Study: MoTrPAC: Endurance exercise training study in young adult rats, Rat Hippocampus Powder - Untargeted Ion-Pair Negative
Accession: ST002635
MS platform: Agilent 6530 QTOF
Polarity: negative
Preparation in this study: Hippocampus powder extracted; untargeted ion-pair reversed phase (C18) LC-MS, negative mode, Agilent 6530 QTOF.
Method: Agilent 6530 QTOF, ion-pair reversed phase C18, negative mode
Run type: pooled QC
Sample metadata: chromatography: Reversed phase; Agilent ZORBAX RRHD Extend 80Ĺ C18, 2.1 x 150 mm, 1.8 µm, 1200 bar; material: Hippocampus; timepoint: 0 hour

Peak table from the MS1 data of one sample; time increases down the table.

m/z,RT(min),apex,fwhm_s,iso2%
1104.999,14.52,1.5e3,5,-
955.991,14.52,1.2e3,5,-
1149.007,14.52,1.1e3,6,-
988.003,14.52,1.0e3,6,-
1119.008,14.52,8.8e2,8,-
571.838,14.54,2.5e3,5,-
467.276,14.54,2.0e3,5,-
1078.014,14.54,1.8e3,30,-
1124.015,14.54,1.7e3,6,-
1136.014,14.54,1.7e3,6,-
1166.017,14.54,1.6e3,5,-
1176.016,14.54,1.6e3,5,-
1046.007,14.54,1.5e3,6,-
1148.020,14.54,1.5e3,9,-
1058.007,14.54,1.5e3,6,-
1028.007,14.54,1.5e3,4,-
958.011,14.54,1.4e3,22,-
1010.011,14.54,1.4e3,20,-
886.009,14.54,1.2e3,13,-
1115.000,14.54,1.2e3,6,-
556.269,14.54,1.2e3,18,-
1031.013,14.54,1.2e3,13,-
1127.016,14.54,1.1e3,7,-
1151.018,14.54,1.1e3,18,-
474.966,14.54,1.0e3,12,-
823.592,14.54,9.3e2,9,-
934.009,14.54,9.3e2,26,-
996.015,14.55,1.7e3,13,-
1068.011,14.55,1.7e3,6,-
1130.032,14.55,1.7e3,22,-
1140.026,14.55,1.6e3,12,-
1036.006,14.55,1.6e3,5,-
1114.015,14.55,1.5e3,6,-
1082.018,14.55,1.5e3,17,-
801.246,14.55,1.2e3,6,-
388.235,14.55,1.1e3,6,-
1022.031,14.55,1.0e3,18,-
1061.018,14.55,8.6e2,9,-
387.017,14.55,8.0e2,6,-
399.314,14.55,7.1e2,6,-
1090.039,14.57,1.4e3,8,-
986.026,14.57,1.1e3,15,-
1119.029,14.57,8.7e2,12,-
489.355,14.59,1.7e3,12,-
906.998,14.59,1.5e3,6,-
1032.004,14.59,1.5e3,6,-
1146.012,14.59,1.5e3,5,-
1192.035,14.59,1.4e3,20,-
611.364,14.59,1.4e3,9,-
471.990,14.59,1.3e3,22,-
1030.022,14.59,1.2e3,14,-
948.005,14.59,1.0e3,8,-
731.605,14.59,9.9e2,9,-
492.309,14.59,7.6e2,9,-
1014.016,14.60,1.4e3,12,-
1088.016,14.60,1.4e3,14,-
1024.010,14.60,1.2e3,10,-
1137.025,14.60,1.2e3,5,-
1050.025,14.60,1.2e3,13,-
1167.033,14.60,1.1e3,7,-
1131.017,14.60,1.1e3,13,-
1091.025,14.60,9.1e2,9,-
936.004,14.60,8.3e2,9,-
1053.033,14.60,7.6e2,14,-
566.336,14.60,7.5e2,11,-
1170.048,14.62,1.9e3,8,-
468.283,14.62,1.9e3,27,-
1084.033,14.62,1.7e3,12,-
1066.039,14.62,1.6e3,8,-
1196.047,14.62,1.5e3,10,-
1176.046,14.62,1.5e3,12,-
1110.037,14.62,1.4e3,13,-
1032.028,14.62,1.2e3,14,-
1044.029,14.62,1.2e3,9,103
1134.037,14.62,1.2e3,16,-
1143.039,14.62,1.2e3,12,-
1040.028,14.62,1.2e3,17,-
1058.029,14.62,1.1e3,12,-
1020.025,14.62,1.1e3,16,-
1036.026,14.62,1.1e3,13,-
481.301,14.62,1.0e3,14,-
948.020,14.62,1.0e3,10,-
1177.033,14.62,1.0e3,22,-
1121.035,14.62,9.6e2,6,-
1173.030,14.62,9.1e2,19,-
958.025,14.62,8.9e2,14,-
950.015,14.62,8.6e2,11,-
602.331,14.62,8.4e2,9,-
631.310,14.62,7.7e2,11,-
505.345,14.64,2.3e3,9,-
586.326,14.64,2.0e3,18,-
822.036,14.64,2.0e3,12,-
754.523,14.64,1.8e3,8,-
1068.033,14.64,1.6e3,8,-
908.016,14.64,1.4e3,9,-
563.126,14.64,1.3e3,10,-
1098.025,14.64,1.1e3,14,-
1072.037,14.64,1.1e3,14,-
1193.029,14.64,1.1e3,9,-
1023.023,14.64,1.0e3,9,-
1000.015,14.64,1.0e3,15,-
1071.033,14.64,9.5e2,15,-
323.168,14.64,9.4e2,10,-
1191.034,14.64,8.9e2,8,-
1072.213,14.64,7.9e2,8,-
972.022,14.64,7.6e2,13,-
648.104,14.64,7.5e2,8,-
1184.051,14.65,1.8e3,12,-
1156.040,14.65,1.7e3,16,-
573.312,14.65,1.6e3,9,-
992.004,14.65,1.6e3,14,-
1074.035,14.65,1.5e3,8,-
551.323,14.65,1.4e3,16,-
498.292,14.65,1.4e3,9,-
573.350,14.65,1.3e3,5,-
978.027,14.65,1.2e3,14,-
1056.024,14.65,1.2e3,20,-
374.162,14.65,1.1e3,9,-
1024.032,14.65,1.1e3,11,-
1127.031,14.65,1.0e3,14,-
956.013,14.65,9.0e2,11,-
1105.033,14.65,8.9e2,12,-
1197.030,14.65,8.7e2,13,-
954.034,14.65,8.4e2,19,-
755.383,14.65,8.1e2,4,-
1101.027,14.65,7.5e2,14,-
960.013,14.65,7.3e2,8,-
938.016,14.65,7.2e2,11,-
685.430,14.67,1.9e3,6,-
353.200,14.67,1.8e3,6,-
607.378,14.67,1.6e3,8,-
752.495,14.67,1.4e3,5,-
495.333,14.67,1.4e3,27,-
560.150,14.67,1.3e3,7,-
982.020,14.67,1.3e3,20,-
979.484,14.67,1.3e3,5,-
1065.464,14.67,1.3e3,4,-
1120.030,14.67,1.2e3,22,-
1148.040,14.67,1.2e3,16,-
557.178,14.67,1.1e3,7,-
1106.033,14.67,1.1e3,14,-
490.369,14.67,9.9e2,12,-
465.309,14.67,9.5e2,21,-
556.982,14.67,8.4e2,22,-
1163.012,14.67,8.2e2,6,-
476.332,14.67,6.8e2,10,-
1071.215,14.69,1.3e3,10,-
1149.438,14.69,1.3e3,5,-
1062.032,14.69,1.3e3,7,-
554.453,14.69,1.3e3,8,-
988.020,14.69,1.2e3,13,-
1187.031,14.69,1.1e3,10,-
1085.022,14.69,9.6e2,12,-
645.131,14.69,9.2e2,6,-
930.018,14.69,7.9e2,9,-
1035.036,14.69,7.7e2,10,-
1113.026,14.69,6.7e2,14,-
526.319,14.70,2.0e3,11,-
1158.029,14.70,1.3e3,10,-
1161.948,14.70,1.3e3,11,-
1028.036,14.70,1.1e3,9,-
600.332,14.70,1.1e3,5,-
1094.021,14.70,1.1e3,13,-
472.337,14.70,8.5e2,22,-
1081.018,14.70,8.1e2,10,-
1137.050,14.70,7.1e2,4,-
397.226,14.72,1.8e3,5,-
568.312,14.72,1.1e3,18,-
603.308,14.72,9.7e2,7,-
1117.246,14.72,8.9e2,9,-
634.331,14.72,8.1e2,15,-
510.319,14.72,6.9e2,8,-
970.012,14.72,6.8e2,6,-
529.295,14.74,2.6e3,6,-
441.254,14.74,2.2e3,4,-
528.474,14.74,2.0e3,4,-
907.014,14.74,1.7e3,13,-
485.281,14.74,1.6e3,15,-
571.332,14.74,1.4e3,21,-
806.621,14.74,1.2e3,41,-
914.070,14.74,1.2e3,6,-
512.306,14.74,9.5e2,10,-
1039.037,14.74,9.1e2,14,-
1066.021,14.74,8.8e2,18,-
789.243,14.75,2.4e3,5,-
652.334,14.75,2.2e3,4,-
667.625,14.75,2.1e3,30,-
868.063,14.75,1.4e3,10,-
1170.030,14.75,1.3e3,8,-
874.221,14.75,1.3e3,6,-
701.293,14.75,1.2e3,6,-
141.017,14.75,1.1e3,6,-
1089.011,14.75,1.0e3,22,-
402.297,14.75,1.0e3,48,-
1104.027,14.75,9.8e2,7,-
959.202,14.75,9.4e2,7,-
1054.023,14.75,7.7e2,6,-
633.284,14.75,7.7e2,9,-
1174.098,14.75,6.8e2,9,-
1123.014,14.77,1.3e3,18,-
